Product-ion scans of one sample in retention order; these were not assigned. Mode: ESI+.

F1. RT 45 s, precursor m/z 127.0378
82.063, 51
84.959, 418
97.995, 68
99.038, 72
102.973, 43
108.043, 60
110.061, 46
116.971, 70
120.979, 51
121.038, 60
127.039, 999

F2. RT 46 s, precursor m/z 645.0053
197.005, 253
206.991, 318
234.901, 263
238.163, 330
260.055, 263
322.995, 340
348.932, 296
352.878, 351
452.428, 263
456.082, 286
459.343, 286
479.515, 253
487.048, 527
488.997, 406
493.775, 263
495.551, 263
504.431, 330
504.814, 263
581.823, 253
607.984, 263
608.641, 307
645.009, 999

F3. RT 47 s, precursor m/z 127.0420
84.044, 177
84.960, 457
85.963, 58
93.019, 61
109.021, 35
109.047, 36
109.064, 52
120.980, 54
127.038, 999

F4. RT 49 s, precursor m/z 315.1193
105.014, 68
105.036, 136
121.091, 65
138.092, 112
140.069, 71
149.059, 999
150.063, 103
170.088, 71
195.071, 68
210.923, 77
213.123, 115
220.022, 83
245.849, 98
254.115, 68
256.945, 89
256.997, 71
280.976, 95
288.952, 92
289.084, 80
294.694, 77
294.880, 98
313.208, 95

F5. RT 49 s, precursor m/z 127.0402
84.960, 293
98.998, 51
102.968, 133
114.045, 55
120.982, 45
127.039, 999

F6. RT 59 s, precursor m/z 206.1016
117.056, 26
118.065, 95
130.067, 23
132.080, 126
142.064, 59
144.080, 138
146.027, 23
146.060, 482
147.066, 44
159.091, 139
170.061, 80
188.070, 999
189.041, 35
189.074, 115

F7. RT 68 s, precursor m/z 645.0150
125.034, 571
164.986, 535
183.145, 410
268.047, 553
296.875, 482
331.949, 482
379.828, 607
424.238, 446
433.227, 464
448.531, 446
453.021, 375
487.495, 410
487.544, 464
498.164, 410
513.949, 446
545.133, 428
552.448, 428
553.870, 464
554.664, 607
609.488, 410
620.904, 410
645.017, 999

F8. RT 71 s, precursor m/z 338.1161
91.055, 203
127.038, 181
130.067, 999
131.070, 152
183.092, 152
192.048, 188
194.951, 188
214.038, 217
224.931, 138
227.099, 138
229.975, 152
237.111, 130
239.071, 196
248.953, 159
259.122, 138
266.081, 261
266.874, 203
280.223, 188
285.055, 239
304.925, 159
313.204, 188
319.012, 123

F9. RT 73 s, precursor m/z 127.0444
84.960, 999
117.050, 106

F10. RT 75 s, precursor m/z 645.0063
187.048, 191
258.036, 241
292.892, 175
372.891, 200
381.002, 191
383.037, 200
386.830, 216
393.032, 258
403.962, 216
422.162, 250
427.037, 191
441.944, 191
464.286, 191
510.933, 150
531.177, 183
534.362, 191
537.028, 275
541.529, 158
549.017, 175
569.799, 183
583.125, 208
645.012, 999

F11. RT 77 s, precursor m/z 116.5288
93.018, 999
94.946, 593
114.026, 749

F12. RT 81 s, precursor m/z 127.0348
82.065, 161
84.961, 999
85.028, 237
98.992, 152
102.972, 406
116.963, 246
120.980, 296

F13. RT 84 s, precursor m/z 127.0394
84.960, 347
102.967, 78
103.043, 113
112.046, 194
120.980, 68
127.038, 999

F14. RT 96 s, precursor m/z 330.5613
147.041, 85
149.059, 245
162.055, 999
163.059, 158
164.076, 78
177.860, 78
190.053, 116
192.034, 71
202.021, 107
203.054, 67
204.109, 85
208.064, 277
210.042, 223
228.053, 138
256.049, 212
264.023, 227
265.994, 71
282.029, 350
282.923, 67
300.038, 230
309.024, 62
323.904, 62

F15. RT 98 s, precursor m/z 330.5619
116.045, 89
144.046, 78
149.053, 164
150.063, 97
162.056, 999
171.113, 94
189.016, 138
190.051, 240
192.033, 81
202.019, 125
204.131, 102
208.061, 263
211.049, 83
226.048, 107
228.051, 91
238.029, 115
254.035, 112
256.051, 81
264.022, 136
282.030, 532
285.023, 99
300.036, 235

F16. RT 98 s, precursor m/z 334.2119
100.084, 105
119.046, 127
127.051, 89
147.045, 568
149.059, 330
150.053, 82
162.050, 127
163.059, 92
171.154, 184
204.059, 92
204.102, 374
205.104, 184
206.119, 162
210.043, 92
228.011, 120
264.014, 140
273.016, 89
282.021, 197
300.036, 130
324.080, 120
328.045, 95
334.216, 999

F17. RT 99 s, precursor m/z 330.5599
102.055, 83
106.958, 92
116.047, 154
147.046, 86
149.042, 102
149.062, 324
162.055, 999
165.063, 83
183.060, 133
190.052, 133
208.056, 120
209.037, 86
210.020, 89
210.044, 163
220.022, 173
238.036, 176
256.057, 151
264.017, 204
267.026, 99
282.029, 774
288.995, 105
300.037, 182

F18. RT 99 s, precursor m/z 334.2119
100.074, 129
113.073, 115
117.036, 115
147.045, 573
148.047, 186
149.060, 413
162.050, 133
163.120, 115
171.147, 155
188.175, 284
205.103, 204
220.030, 253
231.968, 124
245.086, 155
245.154, 129
264.015, 129
282.025, 391
285.191, 120
300.033, 235
313.008, 129
316.199, 129
334.208, 999

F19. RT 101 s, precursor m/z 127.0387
81.027, 57
84.959, 621
102.971, 103
114.968, 49
120.981, 73
127.038, 999

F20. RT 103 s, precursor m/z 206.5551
105.042, 44
118.066, 46
121.067, 57
134.059, 99
144.036, 40
144.083, 31
148.037, 153
161.044, 46
162.055, 999
170.014, 61
174.988, 44
190.050, 147
197.015, 88
198.023, 50
200.998, 48

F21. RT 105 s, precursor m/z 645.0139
127.037, 346
138.054, 372
252.892, 359
329.176, 525
329.873, 282
362.121, 295
406.363, 346
413.758, 333
424.000, 269
426.387, 295
435.960, 410
436.916, 628
439.843, 282
460.286, 269
479.083, 436
481.309, 359
524.289, 512
525.977, 384
532.723, 461
566.342, 282
577.144, 269
645.021, 999

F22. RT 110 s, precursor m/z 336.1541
100.077, 174
149.061, 182
151.978, 270
171.152, 166
191.966, 198
192.061, 206
206.119, 642
216.872, 143
231.981, 214
235.122, 262
245.064, 206
247.092, 206
251.084, 159
253.970, 254
268.015, 159
271.009, 159
285.287, 278
286.019, 206
288.000, 214
307.991, 230
325.175, 198
336.150, 999

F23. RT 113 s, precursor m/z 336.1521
120.082, 135
129.102, 152
130.893, 123
143.119, 174
148.076, 135
149.061, 202
151.034, 191
163.035, 135
198.018, 174
206.118, 213
232.009, 140
234.122, 112
239.990, 163
259.073, 146
267.067, 118
293.183, 152
313.001, 146
313.912, 157
328.880, 157
331.228, 219
333.380, 168
336.152, 999

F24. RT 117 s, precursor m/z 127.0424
80.053, 62
81.033, 53
83.010, 62
83.060, 44
84.043, 53
84.961, 369
86.957, 38
102.971, 64
108.044, 51
109.027, 93
114.041, 67
120.974, 64
127.039, 999

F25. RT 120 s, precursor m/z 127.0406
84.960, 91
85.034, 107
102.970, 140
124.033, 97
127.039, 999

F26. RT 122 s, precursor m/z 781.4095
187.109, 246
199.107, 107
239.855, 88
255.136, 80
330.950, 88
368.222, 91
379.175, 75
385.216, 93
409.213, 131
414.160, 91
416.137, 72
427.189, 75
427.417, 77
499.139, 69
553.295, 118
560.777, 96
593.584, 85
596.066, 75
631.016, 80
682.878, 85
701.151, 69
781.409, 999

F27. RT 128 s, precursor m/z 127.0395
84.958, 376
99.029, 95
102.970, 105
109.854, 70
127.039, 999

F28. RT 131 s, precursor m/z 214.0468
84.957, 136
97.987, 76
100.077, 58
109.030, 68
120.956, 47
133.121, 63
134.020, 134
143.997, 47
152.936, 58
162.004, 55
172.086, 63
179.109, 50
187.035, 58
206.086, 84
214.048, 999

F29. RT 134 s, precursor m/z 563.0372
193.013, 34
224.007, 24
257.135, 28
273.028, 25
282.065, 29
291.154, 40
292.980, 134
293.014, 999
294.022, 112
295.007, 142
295.333, 29
311.024, 97
327.096, 27
359.000, 31
399.073, 25
403.159, 25
418.899, 25
421.045, 38
449.020, 37
455.077, 31
470.000, 55
478.953, 25

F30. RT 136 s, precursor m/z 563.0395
173.093, 38
197.014, 46
233.066, 44
251.093, 45
271.033, 62
281.031, 44
293.017, 999
293.986, 67
294.017, 211
295.007, 131
306.971, 42
320.322, 42
341.891, 37
344.999, 41
366.374, 44
413.061, 53
440.051, 38
440.930, 41
489.669, 52
496.254, 38
534.888, 38
542.694, 45

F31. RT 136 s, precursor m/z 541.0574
156.011, 476
157.025, 43
180.079, 45
270.988, 42
271.031, 999
272.032, 139
273.026, 80
288.983, 62
297.188, 38
297.792, 50
337.109, 49
343.984, 62
373.233, 42
400.156, 39
401.137, 38
410.758, 38
419.082, 38
429.837, 54
455.185, 42
458.664, 55
469.010, 58
478.768, 38

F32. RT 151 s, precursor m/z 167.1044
84.959, 246
102.956, 26
108.005, 27
120.086, 48
120.980, 56
125.984, 177
135.000, 35
138.063, 32
138.989, 25
143.963, 21
143.995, 143
151.011, 32
152.023, 38
155.059, 42
160.984, 30
162.009, 100
165.128, 32
167.105, 999

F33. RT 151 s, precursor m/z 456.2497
84.891, 71
123.042, 80
140.073, 67
147.034, 112
163.039, 122
173.089, 75
206.118, 344
218.119, 96
222.113, 342
223.118, 62
244.067, 57
277.199, 59
283.968, 57
293.185, 115
294.218, 383
309.076, 62
310.219, 169
316.985, 57
375.918, 96
378.756, 66
398.456, 62
456.254, 999

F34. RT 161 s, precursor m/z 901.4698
162.049, 83
167.043, 73
194.117, 75
248.113, 83
314.181, 155
327.195, 80
364.086, 80
382.983, 123
455.548, 85
458.668, 93
462.237, 999
463.245, 208
479.478, 83
528.545, 75
542.085, 73
578.240, 83
579.604, 80
580.999, 70
669.154, 85
690.169, 105
713.105, 75
753.971, 80

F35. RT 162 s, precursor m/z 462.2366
116.074, 60
140.026, 76
147.043, 62
169.136, 62
177.016, 88
200.186, 67
206.053, 69
235.025, 69
254.063, 69
267.206, 60
285.036, 60
285.058, 74
289.129, 97
334.693, 79
372.080, 67
382.098, 62
383.935, 65
383.999, 97
408.941, 74
460.180, 109
460.222, 153
462.242, 999

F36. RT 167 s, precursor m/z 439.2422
119.049, 120
121.064, 108
147.044, 999
148.047, 68
149.061, 307
203.119, 56
204.102, 533
205.106, 117
206.059, 34
206.118, 654
218.121, 61
220.126, 69
221.129, 95
235.076, 45
274.195, 87
275.173, 93
277.192, 49
292.204, 567
293.200, 49
367.163, 35
377.963, 42
439.244, 278

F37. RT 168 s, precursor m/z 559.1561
162.054, 999
163.058, 211
168.106, 116
190.050, 402
208.057, 300
212.104, 106
216.952, 95
301.113, 109
316.080, 109
334.103, 157
352.101, 232
370.668, 116
376.131, 133
380.252, 112
417.961, 99
441.193, 109
445.101, 112
462.481, 126
488.984, 112
526.160, 112
531.756, 102
556.281, 136

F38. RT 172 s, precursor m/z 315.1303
122.098, 46
127.072, 51
128.074, 62
130.084, 62
149.060, 999
150.063, 60
151.039, 49
172.069, 73
175.087, 71
191.118, 49
234.925, 49
240.063, 49
242.078, 62
259.050, 86
263.924, 49
268.046, 55
276.904, 66
283.058, 62
292.023, 49
304.086, 55
313.160, 49
315.132, 554

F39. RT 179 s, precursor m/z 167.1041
82.029, 77
84.959, 999
102.968, 110
125.986, 184
138.997, 120
143.008, 64
143.997, 230
145.001, 55
149.069, 77
149.960, 83
150.095, 49
161.992, 67
163.010, 61
167.102, 420

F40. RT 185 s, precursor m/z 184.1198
77.925, 85
81.063, 112
84.958, 103
85.008, 78
95.016, 109
102.088, 72
102.979, 133
115.980, 78
125.035, 81
135.993, 75
141.960, 169
152.028, 130
155.994, 69
156.137, 999
157.138, 250
159.965, 106
160.039, 85
161.098, 308
163.103, 69
174.996, 72
177.970, 106
180.017, 136

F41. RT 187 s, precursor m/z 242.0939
122.035, 285
123.877, 83
137.060, 558
138.062, 222
147.829, 104
161.998, 116
170.049, 101
178.999, 160
184.992, 101
197.016, 288
202.870, 83
212.949, 89
215.027, 119
215.082, 80
222.082, 98
223.955, 101
229.086, 225
231.088, 80
232.082, 83
237.040, 86
237.102, 92
242.094, 999

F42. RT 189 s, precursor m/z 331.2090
85.032, 31
105.036, 33
107.088, 39
140.920, 35
149.020, 37
149.059, 129
172.038, 31
178.124, 33
210.029, 45
225.116, 38
235.023, 56
242.089, 92
242.926, 35
246.980, 46
247.773, 34
256.899, 38
283.103, 39
283.207, 34
291.195, 33
301.153, 33
329.198, 140
331.209, 999

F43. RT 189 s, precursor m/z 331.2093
86.093, 23
105.034, 21
111.043, 23
136.085, 34
147.073, 19
149.062, 48
155.079, 23
212.976, 20
213.918, 19
216.059, 25
229.940, 30
245.069, 23
254.912, 18
269.105, 17
286.107, 17
301.046, 19
305.150, 24
312.262, 25
328.992, 37
329.153, 37
329.193, 108
331.211, 999

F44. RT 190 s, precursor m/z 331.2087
109.099, 21
149.041, 21
149.060, 95
199.096, 15
200.116, 21
203.126, 19
209.046, 20
213.145, 19
228.107, 19
232.063, 20
232.931, 18
234.028, 17
244.125, 18
252.932, 15
269.803, 19
281.039, 20
287.141, 16
307.380, 19
311.925, 17
329.101, 16
329.191, 147
331.211, 999

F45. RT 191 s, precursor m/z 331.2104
85.103, 18
109.095, 18
149.060, 101
156.001, 16
177.021, 16
189.055, 14
201.036, 17
213.045, 17
227.063, 14
249.043, 18
251.055, 18
277.002, 22
283.114, 23
295.931, 15
302.159, 15
304.986, 19
309.028, 18
311.055, 20
319.012, 14
323.878, 19
329.196, 109
331.209, 999

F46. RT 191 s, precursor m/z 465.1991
111.007, 75
119.047, 65
161.070, 99
172.949, 58
189.070, 70
225.111, 70
247.990, 63
254.122, 58
255.928, 79
270.838, 58
274.977, 63
283.171, 67
339.317, 104
344.148, 75
352.101, 79
390.947, 60
393.728, 60
395.197, 70
396.789, 87
425.266, 65
463.214, 63
465.205, 999

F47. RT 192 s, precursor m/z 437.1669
123.080, 75
192.899, 79
235.078, 84
275.063, 81
296.159, 66
298.110, 72
320.087, 75
323.676, 72
349.036, 66
351.095, 75
362.693, 79
366.093, 66
378.100, 459
379.105, 90
380.098, 79
394.010, 68
402.479, 70
414.676, 79
420.141, 362
421.149, 145
426.108, 72
437.172, 999

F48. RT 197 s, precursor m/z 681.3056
136.078, 153
166.086, 469
285.130, 189
297.120, 201
299.138, 176
325.120, 515
337.120, 811
338.131, 197
339.132, 157
464.223, 174
465.227, 224
490.195, 442
491.202, 161
492.203, 161
508.206, 209
522.224, 528
523.227, 232
629.252, 155
647.268, 421
679.294, 999
679.351, 226
681.305, 214

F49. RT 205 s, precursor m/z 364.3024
119.051, 38
129.137, 43
138.105, 51
157.103, 38
170.060, 31
192.140, 38
196.049, 31
198.910, 39
201.124, 34
275.211, 36
277.132, 36
309.210, 43
314.117, 35
321.037, 35
326.063, 43
337.177, 35
337.936, 70
345.248, 48
347.170, 40
347.281, 43
362.241, 116
362.282, 999

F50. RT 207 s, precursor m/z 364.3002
124.042, 89
137.112, 73
138.103, 73
139.092, 76
152.140, 70
160.997, 73
165.111, 73
170.082, 130
191.023, 67
199.930, 78
202.191, 89
225.092, 92
242.904, 73
255.120, 67
260.204, 81
287.056, 95
293.231, 86
305.125, 78
343.228, 97
357.235, 86
362.282, 483
364.297, 999

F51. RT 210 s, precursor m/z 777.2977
172.148, 59
219.081, 98
294.973, 59
386.305, 54
463.108, 54
463.187, 999
464.187, 193
465.194, 75
470.182, 86
486.050, 64
513.081, 64
527.886, 82
535.138, 59
576.226, 57
580.429, 59
582.078, 73
619.737, 93
628.738, 109
680.138, 64
694.666, 68
721.241, 64
774.305, 75

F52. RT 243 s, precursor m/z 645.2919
166.087, 229
190.051, 104
204.066, 119
293.133, 104
297.128, 159
309.120, 178
325.121, 93
326.119, 142
337.119, 185
338.121, 178
449.190, 108
450.205, 127
460.189, 123
490.217, 100
522.227, 142
524.230, 119
571.530, 98
575.382, 112
613.265, 955
614.268, 278
615.275, 129
645.295, 999

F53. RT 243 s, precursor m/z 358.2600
81.070, 84
137.096, 75
137.134, 114
144.095, 90
145.052, 99
149.060, 111
155.144, 117
160.011, 105
181.021, 78
202.009, 99
217.977, 87
218.032, 126
223.141, 69
266.113, 78
296.103, 111
298.975, 84
299.142, 96
335.157, 69
336.658, 108
355.279, 69
356.149, 102
358.263, 999

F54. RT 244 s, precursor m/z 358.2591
119.083, 79
123.043, 79
137.142, 97
149.057, 79
155.148, 118
177.131, 155
179.142, 73
213.009, 103
221.984, 85
237.117, 82
255.117, 109
268.988, 91
274.886, 91
278.108, 155
299.192, 112
331.105, 82
332.702, 140
336.157, 79
341.971, 88
345.086, 94
345.686, 118
358.263, 999

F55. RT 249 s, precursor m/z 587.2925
172.943, 121
225.138, 91
343.166, 999
343.338, 94
344.181, 258
347.192, 101
348.204, 200
355.259, 159
391.188, 91
392.190, 124
404.188, 126
406.202, 137
440.521, 91
462.201, 185
463.205, 245
464.215, 443
465.224, 344
466.229, 172
466.250, 162
543.190, 126
585.280, 175
587.286, 483

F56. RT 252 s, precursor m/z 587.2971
177.053, 196
297.123, 170
331.158, 255
333.180, 208
343.168, 999
344.177, 315
348.204, 174
355.264, 170
388.204, 179
390.176, 357
404.197, 565
411.219, 204
419.222, 204
421.237, 315
462.202, 829
463.212, 485
464.211, 693
465.231, 604
567.279, 170
585.219, 221
585.268, 485
587.293, 701

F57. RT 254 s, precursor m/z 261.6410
113.961, 102
127.033, 89
135.120, 102
140.046, 99
140.996, 89
153.112, 109
157.015, 116
160.066, 102
168.074, 112
182.095, 235
191.091, 99
193.095, 112
195.120, 95
200.110, 109
207.049, 112
213.158, 130
214.104, 252
223.116, 812
232.123, 999
241.128, 852
250.133, 494
259.139, 123

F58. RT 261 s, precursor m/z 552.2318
189.117, 89
269.107, 96
278.146, 99
361.076, 94
395.223, 299
413.236, 624
414.238, 94
431.249, 304
432.263, 124
449.259, 94
454.296, 91
493.198, 380
494.195, 162
511.206, 355
512.205, 188
529.215, 999
530.217, 474
531.206, 274
532.213, 147
547.217, 114
549.906, 94
550.059, 94

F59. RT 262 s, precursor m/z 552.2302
215.060, 43
364.107, 46
395.226, 357
396.234, 52
397.269, 46
401.091, 43
413.238, 469
414.242, 171
431.246, 170
432.251, 106
449.262, 71
493.194, 289
494.201, 82
511.204, 381
512.204, 153
514.242, 40
529.127, 50
529.216, 999
530.217, 131
531.212, 94
532.223, 41
552.236, 43

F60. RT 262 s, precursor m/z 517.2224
84.081, 73
117.032, 67
135.114, 73
142.938, 999
144.935, 65
178.045, 73
179.012, 73
200.041, 84
200.153, 90
228.164, 107
243.076, 73
271.008, 70
311.208, 65
349.089, 65
413.996, 65
416.320, 67
424.667, 79
475.981, 84
488.132, 81
515.208, 67
515.240, 73
517.222, 598

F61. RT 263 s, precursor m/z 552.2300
257.118, 38
272.995, 39
289.127, 42
323.157, 58
326.149, 41
395.227, 181
396.235, 73
413.240, 427
414.236, 117
431.249, 160
432.247, 93
449.258, 41
450.269, 50
493.195, 285
494.201, 120
511.206, 176
512.199, 92
512.242, 57
529.135, 53
529.215, 999
530.218, 270
549.216, 37

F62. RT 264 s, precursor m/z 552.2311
86.096, 38
303.111, 39
349.066, 38
395.223, 207
396.230, 92
397.237, 49
413.183, 41
413.238, 449
414.241, 65
431.248, 178
432.250, 83
449.258, 59
493.191, 210
494.202, 64
511.202, 290
512.207, 105
529.214, 999
530.220, 313
531.212, 61
531.256, 71
547.224, 53
552.231, 69

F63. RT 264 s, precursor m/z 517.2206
107.086, 69
136.920, 74
140.068, 64
142.940, 999
144.935, 87
172.942, 72
327.850, 67
339.272, 79
357.996, 77
360.144, 104
403.198, 72
426.184, 72
446.680, 114
467.415, 74
468.557, 72
481.146, 74
485.091, 64
503.343, 146
514.587, 64
515.298, 97
515.349, 139
517.222, 533

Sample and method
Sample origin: Homo sapiens
Instrument: impact
Preparation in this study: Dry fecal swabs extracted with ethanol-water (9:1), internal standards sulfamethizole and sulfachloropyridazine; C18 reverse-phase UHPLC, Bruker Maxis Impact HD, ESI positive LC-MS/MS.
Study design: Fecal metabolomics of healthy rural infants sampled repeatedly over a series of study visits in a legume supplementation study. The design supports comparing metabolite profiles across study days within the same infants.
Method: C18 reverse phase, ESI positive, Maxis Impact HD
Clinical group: healthy
Material: feces
Time: day 18
Extract: ethanol-water (9:1)
Dataset: Malawi Legume Study
